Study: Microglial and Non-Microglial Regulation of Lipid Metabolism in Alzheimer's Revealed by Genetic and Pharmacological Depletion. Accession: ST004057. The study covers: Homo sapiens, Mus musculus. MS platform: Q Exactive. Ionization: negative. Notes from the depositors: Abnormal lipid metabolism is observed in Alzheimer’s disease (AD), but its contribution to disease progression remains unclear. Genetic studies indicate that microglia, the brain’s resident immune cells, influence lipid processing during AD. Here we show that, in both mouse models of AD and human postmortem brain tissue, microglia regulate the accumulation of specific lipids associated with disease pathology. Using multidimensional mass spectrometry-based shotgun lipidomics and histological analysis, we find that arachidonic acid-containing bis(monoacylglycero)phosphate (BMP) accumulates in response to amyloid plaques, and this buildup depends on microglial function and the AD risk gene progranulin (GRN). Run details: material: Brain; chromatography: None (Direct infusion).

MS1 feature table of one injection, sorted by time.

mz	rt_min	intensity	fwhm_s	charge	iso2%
590.497	3.32	5.5e4	6	-	-
772.581	3.32	5.3e4	4	-	-
581.291	3.33	5.3e4	11	-	-
849.593	3.33	5.2e4	7	-	-
807.675	3.33	4.9e4	6	-	-
741.938	3.33	4.2e4	5	-	-
898.484	3.36	5.1e4	5	-	-
818.485	3.37	5.3e4	7	-	-
628.380	3.37	4.8e4	3	-	-
560.400	3.38	5.1e4	3	-	-
887.844	3.38	5.5e4	6	-	-
575.944	3.38	5.4e4	6	-	-
903.602	3.38	5.4e4	9	-	-
833.514	3.39	5.4e4	6	-	-
786.944	3.39	5.4e4	3	-	-
583.428	3.40	5.0e4	14	-	-
872.633	3.42	5.5e4	7	-	-
823.540	3.42	5.1e4	6	-	-
772.580	3.43	4.8e4	4	-	-
820.602	3.45	4.5e4	3	-	-
542.372	3.46	4.3e4	5	-	-
830.624	3.50	4.9e4	11	-	-
800.561	3.50	4.8e4	5	-	-
626.525	3.50	4.7e4	5	-	-
783.529	3.50	4.5e4	3	-	-
872.634	3.51	5.2e4	6	-	-
866.501	3.51	4.6e4	4	-	-
898.485	3.52	4.4e4	7	-	-
800.562	3.55	4.8e4	4	-	-
543.451	3.55	4.8e4	5	-	-
760.483	3.56	5.6e4	14	-	-
768.455	3.56	5.5e4	7	-	-
708.937	3.56	4.5e4	4	-	-
558.330	3.57	5.6e4	4	-	-
659.517	3.57	5.6e4	7	-	-
621.286	3.57	4.4e4	7	-	-
532.296	3.58	5.6e4	13	-	-
876.426	3.58	5.4e4	5	-	-
759.469	3.58	4.6e4	5	-	-
858.654	3.58	5.5e4	19	-	-
